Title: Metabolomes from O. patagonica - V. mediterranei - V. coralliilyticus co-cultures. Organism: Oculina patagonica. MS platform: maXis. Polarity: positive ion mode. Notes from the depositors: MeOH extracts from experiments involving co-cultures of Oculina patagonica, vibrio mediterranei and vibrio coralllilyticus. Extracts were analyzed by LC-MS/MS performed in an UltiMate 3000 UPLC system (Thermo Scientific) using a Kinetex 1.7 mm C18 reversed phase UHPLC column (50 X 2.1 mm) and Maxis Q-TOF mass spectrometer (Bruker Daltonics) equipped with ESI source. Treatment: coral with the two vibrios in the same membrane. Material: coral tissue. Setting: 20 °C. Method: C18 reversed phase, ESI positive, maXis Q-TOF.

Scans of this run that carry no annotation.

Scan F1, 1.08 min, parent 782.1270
144.080 → 100
144.134 → 9
145.083 → 12
146.086 → 6
161.107 → 10
195.081 → 6
287.099 → 5
350.836 → 5
448.094 → 6
474.498 → 8
622.031 → 20
623.048 → 7
656.287 → 5
691.150 → 8

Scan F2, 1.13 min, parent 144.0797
103.054 → 4
115.053 → 41
116.060 → 23
116.089 → 4
117.062 → 39
127.053 → 32
128.042 → 6
142.063 → 10
144.079 → 100

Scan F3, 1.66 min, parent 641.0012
239.044 → 16
265.919 → 17
270.144 → 16
300.982 → 16
315.139 → 17
325.973 → 18
339.960 → 17
400.004 → 17
457.986 → 19
485.158 → 19
518.004 → 20
561.984 → 20
602.021 → 100
641.010 → 25

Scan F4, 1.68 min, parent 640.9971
183.112 → 24
270.983 → 39
352.990 → 28
362.086 → 28
439.685 → 35
454.113 → 23
482.990 → 23
518.011 → 38
575.749 → 24
582.049 → 31
591.605 → 26
602.021 → 100
603.030 → 23
640.996 → 44

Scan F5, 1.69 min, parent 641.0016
247.103 → 51
354.908 → 38
442.054 → 31
495.917 → 38
514.079 → 36
520.153 → 33
534.232 → 30
540.004 → 33
545.519 → 34
551.695 → 45
602.029 → 100
604.031 → 37
638.010 → 38
639.262 → 35

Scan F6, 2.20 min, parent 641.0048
221.115 → 19
313.182 → 14
355.122 → 14
373.160 → 13
375.120 → 14
461.153 → 14
463.502 → 14
518.020 → 20
519.046 → 12
519.975 → 12
537.993 → 14
540.001 → 17
602.020 → 100
611.255 → 15

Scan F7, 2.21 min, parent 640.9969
181.049 → 27
213.136 → 27
227.060 → 30
260.085 → 37
448.217 → 33
498.320 → 22
499.976 → 23
514.187 → 27
522.026 → 24
539.999 → 22
582.056 → 25
583.095 → 22
602.015 → 90
602.059 → 100

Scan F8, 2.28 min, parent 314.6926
102.091 → 33
112.086 → 15
116.074 → 17
141.071 → 14
146.051 → 12
156.105 → 13
173.126 → 100
174.124 → 13
175.108 → 13
211.094 → 18
231.126 → 14
255.142 → 13
284.107 → 12
313.189 → 12

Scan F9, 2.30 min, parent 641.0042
187.063 → 19
221.080 → 15
298.076 → 19
330.994 → 15
443.159 → 16
502.662 → 12
568.219 → 14
569.153 → 20
595.740 → 12
601.944 → 14
602.015 → 100
603.059 → 12
606.210 → 21
639.177 → 12

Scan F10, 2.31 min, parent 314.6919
102.090 → 35
112.086 → 22
116.072 → 22
128.108 → 21
150.038 → 19
157.097 → 28
171.092 → 23
173.128 → 100
174.131 → 21
186.126 → 19
197.101 → 28
197.132 → 20
214.127 → 33
297.115 → 22

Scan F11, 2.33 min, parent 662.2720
158.046 → 22
230.076 → 11
245.077 → 26
287.084 → 38
288.088 → 17
342.184 → 10
402.120 → 31
428.103 → 9
455.173 → 11
474.189 → 10
501.186 → 12
602.022 → 16
622.035 → 100
622.121 → 10

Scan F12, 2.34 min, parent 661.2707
158.047 → 76
171.099 → 24
172.100 → 32
187.090 → 26
187.112 → 21
217.087 → 40
227.071 → 62
245.068 → 100
287.085 → 70
288.097 → 28
310.166 → 23
402.121 → 60
403.125 → 32
501.203 → 23

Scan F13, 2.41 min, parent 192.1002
107.077 → 11
108.085 → 21
121.056 → 5
131.077 → 6
133.092 → 4
134.052 → 6
134.069 → 7
135.044 → 10
136.950 → 4
149.083 → 20
150.097 → 22
164.065 → 10
181.070 → 12
192.100 → 100

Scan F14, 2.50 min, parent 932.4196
129.102 → 28
186.067 → 12
213.087 → 18
226.119 → 12
337.146 → 13
413.196 → 15
560.248 → 29
561.247 → 17
585.240 → 32
622.032 → 13
657.690 → 11
698.344 → 11
914.407 → 11
932.431 → 100

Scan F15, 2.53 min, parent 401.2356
114.096 → 18
116.065 → 22
129.096 → 17
152.142 → 15
159.111 → 100
160.105 → 14
173.136 → 16
176.118 → 17
187.106 → 25
188.115 → 15
197.131 → 21
200.139 → 14
208.116 → 14
242.085 → 15

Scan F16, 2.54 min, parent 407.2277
129.098 → 18
130.049 → 38
148.059 → 25
157.106 → 15
195.080 → 15
199.110 → 23
201.121 → 39
227.111 → 16
253.166 → 100
254.171 → 16
270.191 → 39
341.270 → 16
368.267 → 15
369.266 → 33

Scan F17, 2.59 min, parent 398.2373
110.070 → 26
120.065 → 33
141.104 → 34
157.132 → 25
169.097 → 33
175.119 → 100
183.147 → 25
187.111 → 21
199.182 → 76
227.099 → 39
227.167 → 33
314.150 → 23
342.158 → 35
384.195 → 21

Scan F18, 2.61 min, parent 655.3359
103.051 → 21
157.098 → 100
158.106 → 18
169.134 → 32
183.136 → 19
198.126 → 25
256.161 → 19
283.145 → 20
326.161 → 19
328.193 → 19
372.190 → 18
472.266 → 35
496.705 → 19
612.332 → 37

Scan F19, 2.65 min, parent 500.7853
102.055 → 45
129.099 → 100
155.081 → 29
183.113 → 26
201.128 → 73
229.111 → 80
230.106 → 68
231.111 → 33
258.135 → 63
263.208 → 25
274.147 → 31
371.217 → 38
402.255 → 32
491.766 → 29

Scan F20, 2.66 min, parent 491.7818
110.072 → 25
129.109 → 21
142.117 → 33
183.145 → 34
185.170 → 29
187.141 → 81
197.122 → 42
212.103 → 22
215.141 → 100
244.163 → 98
258.139 → 27
325.180 → 64
326.169 → 33
341.192 → 23

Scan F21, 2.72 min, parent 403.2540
120.084 → 12
129.100 → 25
130.052 → 15
132.102 → 16
136.060 → 10
143.118 → 100
144.127 → 16
157.102 → 12
170.057 → 13
171.113 → 17
173.123 → 36
183.149 → 19
186.091 → 9
233.145 → 23

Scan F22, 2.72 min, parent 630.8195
129.090 → 34
147.104 → 23
185.095 → 25
199.184 → 22
226.119 → 26
237.142 → 25
287.129 → 22
325.133 → 21
391.146 → 19
404.117 → 20
404.184 → 22
524.193 → 25
558.276 → 20
630.819 → 100

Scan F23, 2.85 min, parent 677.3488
166.055 → 10
171.110 → 33
182.073 → 13
209.087 → 19
219.087 → 13
229.114 → 16
230.120 → 10
249.101 → 9
270.183 → 19
279.135 → 100
280.135 → 48
281.132 → 10
331.148 → 10
447.229 → 10

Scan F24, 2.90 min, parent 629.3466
157.099 → 15
157.133 → 55
159.095 → 18
185.129 → 43
186.134 → 17
197.134 → 27
201.093 → 19
202.078 → 17
217.082 → 17
241.151 → 17
245.110 → 100
268.166 → 71
286.176 → 49
424.109 → 16

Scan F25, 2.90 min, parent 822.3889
182.084 → 34
199.076 → 28
279.132 → 48
280.137 → 31
298.139 → 81
299.148 → 36
316.149 → 88
390.166 → 33
395.902 → 23
408.174 → 39
415.216 → 100
527.213 → 21
544.261 → 78
775.364 → 22

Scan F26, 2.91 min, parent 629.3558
148.065 → 26
185.125 → 37
199.071 → 25
215.135 → 42
229.088 → 25
245.119 → 53
268.165 → 100
286.154 → 21
332.124 → 20
339.240 → 25
347.053 → 21
368.242 → 20
385.247 → 23
409.207 → 22

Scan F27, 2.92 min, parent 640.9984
181.095 → 52
208.108 → 76
212.095 → 56
218.146 → 63
270.178 → 62
280.167 → 87
298.177 → 48
327.124 → 74
328.135 → 53
389.177 → 70
405.723 → 39
529.259 → 42
602.014 → 42
630.846 → 100

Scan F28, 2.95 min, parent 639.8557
121.084 → 21
171.121 → 20
181.101 → 29
185.159 → 24
201.144 → 25
209.093 → 100
215.100 → 24
226.116 → 21
488.241 → 32
488.268 → 35
506.265 → 21
602.015 → 27
630.863 → 26
636.276 → 22

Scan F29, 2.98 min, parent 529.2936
147.112 → 24
169.130 → 23
187.106 → 25
203.104 → 100
213.158 → 34
214.148 → 26
229.152 → 26
231.099 → 30
242.153 → 30
244.165 → 20
272.184 → 21
302.074 → 22
418.176 → 22
526.745 → 20

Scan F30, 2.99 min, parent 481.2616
129.104 → 10
154.049 → 10
191.110 → 11
195.088 → 10
199.072 → 10
213.098 → 10
233.129 → 13
240.141 → 13
342.174 → 10
380.029 → 14
384.150 → 11
439.220 → 12
476.954 → 14
481.262 → 100

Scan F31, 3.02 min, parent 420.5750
110.079 → 32
147.116 → 21
169.135 → 28
253.169 → 100
254.176 → 20
259.096 → 33
267.108 → 19
270.195 → 55
276.152 → 20
341.264 → 22
356.147 → 28
369.274 → 22
378.138 → 18
413.322 → 21

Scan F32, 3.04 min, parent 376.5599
120.080 → 100
173.130 → 31
175.117 → 32
185.090 → 38
185.162 → 29
195.086 → 20
197.107 → 22
215.123 → 25
215.149 → 19
219.151 → 31
254.157 → 19
272.171 → 20
311.096 → 20
329.191 → 19

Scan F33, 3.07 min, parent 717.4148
185.130 → 24
227.177 → 20
228.132 → 24
287.173 → 49
297.153 → 61
315.166 → 100
383.230 → 20
386.204 → 24
400.250 → 54
410.238 → 44
428.249 → 65
481.285 → 23
499.289 → 25
612.368 → 24

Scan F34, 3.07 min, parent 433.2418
104.047 → 9
116.069 → 53
120.081 → 100
121.084 → 12
143.118 → 26
143.147 → 11
144.120 → 14
171.110 → 15
208.107 → 13
226.122 → 10
239.151 → 9
263.142 → 20
284.162 → 9
297.157 → 10

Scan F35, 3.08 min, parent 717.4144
191.083 → 21
201.108 → 19
227.176 → 33
287.171 → 33
297.157 → 100
315.168 → 77
382.246 → 32
383.236 → 34
400.253 → 33
410.239 → 48
428.250 → 46
481.277 → 23
499.290 → 32
717.408 → 29

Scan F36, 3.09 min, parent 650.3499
120.080 → 22
147.116 → 16
155.118 → 17
165.057 → 34
185.167 → 25
213.165 → 20
217.119 → 34
255.102 → 18
259.094 → 19
265.127 → 16
285.155 → 28
314.168 → 100
325.195 → 18
487.186 → 17

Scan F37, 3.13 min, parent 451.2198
120.080 → 100
121.074 → 7
129.099 → 9
143.117 → 36
151.032 → 7
159.112 → 13
187.105 → 9
205.113 → 7
230.045 → 8
233.163 → 17
281.115 → 20
374.444 → 7
414.161 → 7
432.753 → 7

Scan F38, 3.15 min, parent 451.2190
101.069 → 15
103.052 → 16
120.081 → 100
125.036 → 16
129.065 → 19
129.100 → 23
143.020 → 17
143.116 → 71
173.122 → 24
185.098 → 13
254.117 → 16
268.185 → 14
431.941 → 18
432.696 → 14

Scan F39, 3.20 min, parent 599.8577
120.082 → 25
143.112 → 29
156.101 → 21
171.114 → 60
183.028 → 20
213.153 → 23
239.047 → 20
243.152 → 27
345.179 → 20
441.269 → 41
507.289 → 20
514.801 → 37
594.636 → 28
599.857 → 100

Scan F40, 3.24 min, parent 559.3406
116.070 → 25
129.101 → 28
171.111 → 60
201.119 → 51
202.076 → 49
212.137 → 25
228.130 → 56
229.114 → 25
237.113 → 23
240.134 → 23
287.168 → 73
297.152 → 100
315.166 → 77
400.247 → 31

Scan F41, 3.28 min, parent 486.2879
120.080 → 52
167.079 → 35
173.127 → 30
185.089 → 93
214.133 → 31
219.150 → 100
220.156 → 37
235.118 → 66
280.164 → 43
296.165 → 47
298.167 → 30
363.218 → 43
369.244 → 31
428.255 → 96

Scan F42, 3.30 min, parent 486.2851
113.074 → 28
120.082 → 79
157.098 → 32
185.096 → 45
197.129 → 32
199.179 → 30
213.121 → 25
215.139 → 35
219.147 → 100
280.162 → 47
298.176 → 59
313.206 → 37
363.226 → 26
428.263 → 30

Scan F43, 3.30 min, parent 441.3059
120.081 → 18
167.076 → 13
167.094 → 12
185.164 → 100
186.171 → 12
201.128 → 16
207.101 → 11
213.161 → 62
229.157 → 41
230.159 → 14
254.109 → 12
295.957 → 12
304.133 → 12
360.964 → 12

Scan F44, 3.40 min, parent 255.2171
112.087 → 77
128.117 → 8
129.112 → 35
130.118 → 10
186.109 → 9
195.190 → 7
196.170 → 7
223.034 → 8
227.173 → 5
237.213 → 20
251.048 → 4
255.217 → 100

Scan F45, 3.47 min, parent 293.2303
106.087 → 100
129.104 → 28
160.990 → 24
176.114 → 75
184.169 → 26
187.092 → 26
187.136 → 28
197.006 → 21
197.095 → 23
246.030 → 24
254.165 → 25
261.075 → 27
264.191 → 36
281.229 → 23

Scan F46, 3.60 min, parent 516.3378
102.051 → 21
120.082 → 16
143.118 → 61
157.104 → 17
171.112 → 64
187.142 → 100
197.127 → 24
211.183 → 18
215.138 → 40
233.148 → 61
243.145 → 16
258.158 → 18
270.185 → 22
328.244 → 17

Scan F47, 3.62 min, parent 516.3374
120.083 → 17
129.099 → 17
143.117 → 96
171.115 → 100
173.142 → 17
185.168 → 20
187.142 → 62
213.163 → 16
215.134 → 50
227.136 → 16
233.149 → 39
243.078 → 17
266.157 → 18
284.193 → 22

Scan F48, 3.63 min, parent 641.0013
165.093 → 61
235.083 → 86
257.015 → 64
279.123 → 59
315.182 → 65
326.086 → 62
328.187 → 61
329.177 → 77
501.730 → 78
529.264 → 100
545.280 → 71
602.025 → 70
603.039 → 68
640.992 → 77

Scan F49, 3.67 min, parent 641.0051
128.086 → 19
139.085 → 20
159.087 → 22
161.095 → 31
188.114 → 30
188.919 → 20
249.139 → 21
273.142 → 20
300.120 → 19
520.771 → 19
602.029 → 100
602.077 → 25
603.047 → 41
640.998 → 30

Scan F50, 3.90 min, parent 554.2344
125.063 → 22
137.066 → 80
147.128 → 23
179.104 → 20
218.113 → 21
231.183 → 49
242.165 → 21
249.196 → 23
277.141 → 45
277.186 → 100
325.178 → 19
333.195 → 21
351.208 → 72
472.116 → 20

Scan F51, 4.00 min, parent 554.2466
137.059 → 34
165.101 → 17
173.019 → 14
179.104 → 21
184.073 → 31
203.176 → 17
231.170 → 26
249.188 → 17
277.191 → 100
278.183 → 32
279.204 → 14
325.200 → 15
351.209 → 26
385.096 → 14

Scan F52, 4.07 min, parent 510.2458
121.098 → 21
123.118 → 20
137.059 → 27
149.095 → 17
167.103 → 20
197.130 → 20
232.177 → 18
243.119 → 20
249.177 → 19
268.110 → 17
271.048 → 16
277.177 → 100
311.116 → 16
351.228 → 30

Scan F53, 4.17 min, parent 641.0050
150.060 → 36
201.122 → 46
207.999 → 35
251.151 → 38
288.918 → 36
340.024 → 35
376.817 → 36
387.043 → 36
410.190 → 38
439.758 → 37
443.005 → 35
559.637 → 39
602.021 → 100
603.018 → 42

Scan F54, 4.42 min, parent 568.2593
137.059 → 24
139.069 → 15
142.052 → 11
143.084 → 12
145.103 → 10
155.003 → 12
164.069 → 10
277.178 → 100
278.182 → 27
313.124 → 10
331.074 → 12
351.218 → 49
352.204 → 14
360.966 → 11

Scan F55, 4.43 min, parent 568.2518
111.046 → 21
137.060 → 50
165.109 → 17
189.067 → 16
205.198 → 17
229.113 → 17
231.183 → 20
232.175 → 29
249.184 → 42
277.182 → 100
278.188 → 26
351.226 → 24
364.225 → 17
542.723 → 18

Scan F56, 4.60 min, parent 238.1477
95.077 → 5
108.088 → 8
109.072 → 7
119.106 → 5
120.081 → 8
128.062 → 6
136.098 → 7
136.121 → 16
148.077 → 20
150.135 → 5
159.023 → 5
162.098 → 5
178.125 → 100
179.132 → 6

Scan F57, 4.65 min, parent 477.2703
192.114 → 16
213.111 → 12
260.236 → 14
278.250 → 46
279.160 → 14
279.245 → 20
304.011 → 13
315.026 → 16
331.122 → 13
341.209 → 15
368.098 → 12
399.172 → 13
475.261 → 26
477.273 → 100

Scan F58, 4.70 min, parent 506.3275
110.079 → 18
111.077 → 15
129.097 → 14
135.067 → 15
148.094 → 15
182.115 → 15
210.023 → 15
274.255 → 23
292.265 → 100
293.267 → 16
310.276 → 21
332.240 → 15
449.188 → 12
472.329 → 16

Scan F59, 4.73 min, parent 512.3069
111.071 → 43
117.050 → 64
166.062 → 45
167.055 → 43
188.088 → 61
203.046 → 80
229.199 → 61
254.115 → 44
270.108 → 48
285.142 → 47
316.142 → 100
342.259 → 55
494.273 → 54
510.290 → 82

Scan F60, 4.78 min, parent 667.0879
318.993 → 3
413.246 → 3
415.989 → 3
475.994 → 3
540.000 → 5
540.023 → 6
540.998 → 3
558.054 → 4
622.008 → 100
622.038 → 91
623.005 → 11
623.054 → 14
624.007 → 4
624.042 → 3
